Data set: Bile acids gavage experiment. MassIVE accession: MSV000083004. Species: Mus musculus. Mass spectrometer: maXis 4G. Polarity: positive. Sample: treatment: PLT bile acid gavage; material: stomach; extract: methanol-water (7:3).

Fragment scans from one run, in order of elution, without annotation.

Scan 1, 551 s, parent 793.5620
(184.073,100)
(780.548,20)
(790.531,11)
(721.468,10)
(758.551,8)
(781.544,8)
(133.090,8)
(191.128,7)
(747.489,7)
(605.553,6)
(649.519,5)
(177.118,5)
(759.589,4)
(506.329,4)
(606.547,4)
(653.534,4)
(737.470,4)
(185.077,4)
(194.118,3)
(222.151,3)
(291.191,3)
(500.826,3)
(722.473,3)
(650.521,3)
(791.547,3)
(134.090,3)
(145.122,3)
(208.151,3)

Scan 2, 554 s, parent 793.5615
(184.074,100)
(177.111,19)
(185.076,18)
(780.548,17)
(651.530,14)
(790.532,14)
(147.102,13)
(653.552,12)
(791.512,12)
(133.090,12)
(758.565,12)
(781.544,12)
(164.009,10)
(187.112,10)
(146.981,10)
(186.076,10)
(782.568,9)
(214.107,9)
(87.049,8)
(340.213,8)
(449.250,8)
(790.607,8)
(173.106,8)
(721.459,7)
(213.098,7)
(145.135,7)
(161.116,7)
(780.490,7)

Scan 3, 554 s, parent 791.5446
(184.074,100)
(185.075,16)
(164.012,10)
(133.090,10)
(650.522,9)
(747.490,7)
(653.551,6)
(651.532,6)
(627.545,5)
(146.985,5)
(186.077,5)
(177.115,5)
(184.039,4)
(120.974,4)
(721.499,4)
(226.954,3)
(733.524,3)
(147.106,3)
(649.527,3)
(575.508,3)
(789.536,3)
(604.569,3)
(791.536,3)
(135.122,3)
(780.517,3)
(769.454,3)
(173.098,3)
(191.130,3)

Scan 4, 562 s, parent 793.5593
(184.073,100)
(791.576,19)
(780.569,11)
(791.541,11)
(177.113,10)
(790.597,9)
(133.086,9)
(758.583,8)
(790.535,7)
(89.066,7)
(652.541,6)
(185.077,6)
(756.564,6)
(651.511,6)
(791.485,6)
(293.190,5)
(147.098,5)
(222.138,5)
(164.004,5)
(781.582,5)
(191.125,5)
(307.229,4)
(747.505,4)
(280.158,4)
(598.503,4)
(655.554,4)
(386.278,4)
(650.507,4)

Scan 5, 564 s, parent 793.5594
(184.075,100)
(780.563,31)
(133.087,25)
(790.544,24)
(791.535,17)
(651.540,14)
(147.103,13)
(191.132,13)
(781.560,13)
(758.575,11)
(652.543,11)
(146.985,9)
(177.110,9)
(164.013,9)
(722.484,8)
(605.552,8)
(175.134,7)
(652.505,7)
(185.076,7)
(213.110,7)
(115.082,7)
(281.193,7)
(747.486,7)
(759.577,6)
(333.226,6)
(605.493,5)
(173.119,5)
(368.289,5)

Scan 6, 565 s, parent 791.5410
(184.074,100)
(146.981,14)
(164.011,13)
(185.077,11)
(649.515,8)
(205.146,6)
(177.111,6)
(747.503,5)
(186.079,5)
(86.100,5)
(120.971,4)
(791.552,4)
(133.087,4)
(651.541,3)
(203.136,3)
(623.502,3)
(191.128,3)
(627.529,3)
(650.510,3)
(780.552,3)
(652.544,3)
(748.503,3)
(731.494,2)
(605.543,2)
(300.174,2)
(165.104,2)
(756.570,2)
(589.506,2)

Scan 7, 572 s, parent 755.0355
(184.074,100)
(697.472,6)
(698.470,3)
(146.984,3)

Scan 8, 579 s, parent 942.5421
(481.280,100)
(482.281,38)
(804.547,17)
(756.541,9)
(807.573,9)
(806.573,8)
(500.294,7)
(940.725,7)
(872.518,7)
(805.542,6)
(115.079,5)
(746.940,5)
(291.233,5)
(808.562,5)
(485.383,5)
(514.866,4)
(261.163,4)
(587.534,4)
(746.457,4)
(747.474,4)
(103.077,4)
(399.187,4)
(414.213,4)
(595.354,4)
(623.498,4)

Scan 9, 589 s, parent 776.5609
(184.074,100)
(146.984,85)
(597.481,52)
(721.477,37)
(575.500,32)
(133.091,10)
(86.101,8)
(164.992,8)
(185.076,6)
(731.480,6)
(164.015,6)
(159.139,6)
(385.269,6)
(198.080,5)
(722.492,5)
(143.108,5)
(178.111,5)
(191.126,5)
(774.546,5)
(723.484,4)
(177.108,4)
(206.145,4)
(297.198,4)
(387.294,4)
(157.104,4)
(282.184,4)
(465.187,4)
(465.223,4)

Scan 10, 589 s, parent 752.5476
(146.984,100)
(184.073,61)
(697.475,42)
(551.497,38)
(573.480,36)
(361.272,11)
(389.302,11)
(392.294,10)
(86.105,10)
(121.106,7)
(441.234,7)
(133.089,7)
(164.991,7)
(185.075,7)
(186.084,6)
(571.473,6)
(363.291,6)
(239.234,6)
(263.191,5)
(307.223,5)
(257.145,5)
(315.186,5)
(127.157,5)
(188.119,5)
(223.157,5)
(709.367,5)
(227.122,5)
(204.160,5)

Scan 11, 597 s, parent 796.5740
(184.073,100)
(146.983,35)
(613.513,10)
(653.566,7)
(186.082,7)
(86.101,6)
(260.161,6)
(233.811,6)
(745.479,5)
(759.544,5)
(293.139,5)
(233.123,5)
(103.081,5)
(194.997,5)
(647.503,5)
(247.201,5)
(336.207,4)
(748.487,4)
(87.050,4)
(137.061,4)
(782.552,4)
(147.990,4)
(535.353,4)
(449.231,4)
(543.400,4)
(123.046,4)
(219.166,4)
(271.149,4)

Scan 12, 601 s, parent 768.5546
(184.076,100)
(627.533,39)
(146.985,36)
(628.537,20)
(341.303,20)
(164.011,17)
(563.539,17)
(709.517,16)
(133.089,7)
(159.138,7)
(311.144,7)
(185.079,7)
(120.969,6)
(710.514,6)
(330.284,6)
(148.985,6)
(605.542,5)
(585.486,5)
(756.535,5)
(164.991,5)
(205.145,5)
(629.567,4)
(271.158,4)
(625.507,4)
(269.230,4)
(399.204,4)
(97.102,4)
(303.200,4)

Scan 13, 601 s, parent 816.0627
(184.074,100)
(814.531,22)
(812.520,17)
(812.626,14)
(185.077,11)
(215.143,10)
(813.544,8)
(87.049,7)
(147.105,7)
(813.605,7)
(219.153,6)
(756.548,6)
(559.519,5)
(186.076,5)
(140.073,5)
(213.118,5)
(206.141,5)
(175.144,5)
(244.164,4)
(116.082,4)
(813.468,4)
(279.157,4)
(767.564,4)
(353.183,4)
(382.258,4)
(505.296,4)
(588.404,4)
(149.099,4)

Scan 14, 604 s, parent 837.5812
(184.075,100)
(834.597,27)
(835.593,27)
(833.581,20)
(780.538,11)
(651.531,11)
(117.094,10)
(145.125,10)
(205.144,9)
(378.242,9)
(146.981,8)
(768.577,8)
(157.103,8)
(834.534,8)
(679.447,7)
(194.124,7)
(721.469,7)
(563.377,7)
(293.219,7)
(491.261,7)
(298.158,6)
(100.087,6)
(396.277,6)
(834.489,5)
(621.451,5)
(145.090,5)
(304.010,5)
(237.101,5)

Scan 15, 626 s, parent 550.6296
(550.627,100)
(298.350,14)
(179.072,6)
(235.134,5)
(292.202,5)
(315.192,5)
(197.084,4)
(211.092,4)
(267.133,4)
(305.134,4)
(197.014,4)
(217.078,4)
(111.084,4)
(212.061,4)

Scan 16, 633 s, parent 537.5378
(282.279,100)
(299.304,23)
(283.280,22)
(283.251,8)
(200.951,8)
(267.118,7)
(379.169,7)
(149.140,6)
(235.134,6)
(165.055,6)
(158.969,6)
(195.089,6)
(254.248,6)
(225.879,5)
(492.264,5)
(162.053,5)
(189.118,5)
(300.970,5)
(259.055,5)

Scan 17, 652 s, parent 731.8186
(184.075,100)
(175.132,8)
(370.188,6)
(299.965,6)
(353.180,6)
(160.144,6)
(247.947,6)
(564.998,5)
(185.092,5)
(237.126,5)
(311.142,5)
(563.370,5)
(635.999,5)
(460.936,5)
(143.109,5)
(157.124,5)
(306.168,5)

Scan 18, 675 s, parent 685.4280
(317.207,100)
(135.003,24)
(207.094,24)
(132.993,23)
(381.191,23)
(206.894,21)
(219.108,19)
(310.145,18)
(349.242,17)
(193.086,16)
(323.151,16)
(683.425,16)
(147.120,16)
(238.090,16)
(211.097,15)
(457.449,15)
(481.239,15)
(133.088,15)
(237.109,15)
(299.124,15)
(318.209,15)
(123.037,15)
(309.127,15)
(181.078,15)
(117.093,14)
(175.035,14)
(191.020,14)
(285.088,14)

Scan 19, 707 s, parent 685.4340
(685.440,100)
(367.172,12)
(455.235,9)
(237.109,8)
(223.092,8)
(351.186,8)
(387.224,7)
(138.069,7)
(209.073,7)
(296.152,7)
(121.064,6)
(676.292,6)
(207.098,6)
(253.095,6)
(163.075,6)
(123.044,6)
(425.243,6)
(479.252,5)
(310.968,5)
(167.046,5)
(599.540,5)
(531.428,5)
(206.130,5)
(235.128,5)

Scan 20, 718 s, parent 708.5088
(607.393,100)
(551.325,82)
(495.269,70)
(663.455,70)
(664.456,32)
(552.342,19)
(608.394,19)
(665.492,13)
(553.343,12)
(496.267,11)
(609.416,9)
(439.210,8)
(226.948,7)
(292.166,7)
(409.032,7)
(498.263,7)
(551.262,6)
(237.106,6)
(322.167,6)
(449.320,6)
(289.061,6)
(251.114,6)
(528.165,6)
(381.179,6)
(409.194,6)
(706.412,6)
(351.179,5)
(463.348,5)

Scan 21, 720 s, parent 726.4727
(685.437,100)
(686.440,47)
(687.445,11)

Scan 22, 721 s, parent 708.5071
(607.392,100)
(551.327,83)
(663.455,63)
(495.265,59)
(608.391,43)
(552.333,35)
(664.460,27)
(496.265,19)
(665.462,9)
(497.268,9)
(439.207,7)
(609.391,6)
(553.336,6)
(663.370,5)
(551.261,5)
(664.398,4)
(383.142,3)
(251.122,3)
(551.203,3)
(495.405,2)
(263.137,2)
(134.020,2)
(554.334,2)
(127.089,2)

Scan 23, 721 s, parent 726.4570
(685.437,100)
(686.439,46)
(687.441,11)

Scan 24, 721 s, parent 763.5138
(184.075,100)
(101.077,36)
(226.955,10)
(270.975,6)
(195.103,5)
(359.081,5)
(607.407,5)
(158.963,5)
(113.057,5)
(98.069,4)
(258.992,4)
(339.188,4)
(357.303,4)
(323.109,4)
(495.297,4)
(90.982,4)
(439.209,4)
(450.138,4)

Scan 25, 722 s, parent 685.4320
(685.435,100)

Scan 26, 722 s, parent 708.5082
(607.391,100)
(551.326,92)
(663.458,57)
(495.264,50)
(608.399,32)
(552.332,32)
(664.456,28)
(496.271,22)
(609.404,9)
(439.202,9)
(665.458,6)
(553.328,4)
(184.076,3)
(708.514,3)
(664.380,3)

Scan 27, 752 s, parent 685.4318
(685.434,100)
(135.006,6)
(683.631,6)
(139.042,4)
(158.966,4)
(179.068,4)
(237.103,4)
(209.084,4)
(323.152,4)
(123.044,4)
(136.012,3)
(193.084,3)
(413.179,3)
(441.232,3)
(221.107,3)
(271.200,3)
(244.973,3)
(254.111,3)
(335.214,3)
(461.302,3)
(195.102,3)
(369.197,3)
(177.047,3)
(181.085,3)
(369.016,3)
(357.180,3)
(367.225,3)
(262.107,3)

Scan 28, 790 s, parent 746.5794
(184.075,100)
(605.550,16)
(603.534,14)
(606.555,7)
(185.077,7)
(604.536,5)
(385.276,4)
(186.081,3)
(95.088,3)
(164.009,2)
(135.121,2)
(146.986,2)

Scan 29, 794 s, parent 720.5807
(184.075,100)
(310.927,14)
(226.949,11)
(378.909,10)
(446.894,7)
(185.074,7)
(200.955,7)
(312.924,5)
(336.923,5)
(527.155,5)
(577.511,5)
(576.502,5)
(447.911,4)
(338.897,4)
(514.890,4)
(551.196,4)
(338.931,4)
(244.978,4)
(384.870,4)
(578.529,4)
(379.897,4)
(242.940,3)
(498.938,3)

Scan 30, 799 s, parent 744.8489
(200.951,100)
(184.073,92)
(336.926,64)
(404.910,32)
(226.949,31)
(158.965,13)
(362.923,12)
(104.113,11)
(472.901,11)
(337.927,11)
(603.521,9)
(683.473,9)
(146.984,9)
(446.897,9)
(540.894,8)
(378.922,7)
(201.953,6)
(280.880,6)
(113.136,6)
(406.944,5)
(741.495,5)
(135.005,5)
(185.077,5)
(442.867,5)
(97.105,5)
(384.878,5)
(542.474,5)
(587.255,5)

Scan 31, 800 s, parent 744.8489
(200.952,100)
(184.073,99)
(336.926,57)
(226.950,27)
(404.917,22)
(270.975,14)
(472.909,12)
(280.892,10)
(135.002,8)
(158.963,7)
(593.454,7)
(378.923,7)
(196.928,7)
(359.252,6)
(566.890,6)
(406.848,6)
(120.952,5)
(185.071,5)
(495.842,5)
(697.324,5)

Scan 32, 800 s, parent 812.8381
(184.074,100)
(336.924,17)
(226.951,15)
(404.913,9)
(200.962,7)
(86.099,6)
(750.592,5)
(472.897,5)
(810.589,4)
(146.981,4)
(629.535,4)
(752.518,4)
(306.897,4)
(325.904,3)
(154.137,3)
(207.988,3)
(504.895,3)
(475.164,3)
(322.878,3)
(761.726,3)
(223.107,3)
(474.841,3)
(308.206,3)
(337.920,3)
(414.874,3)
(209.081,3)
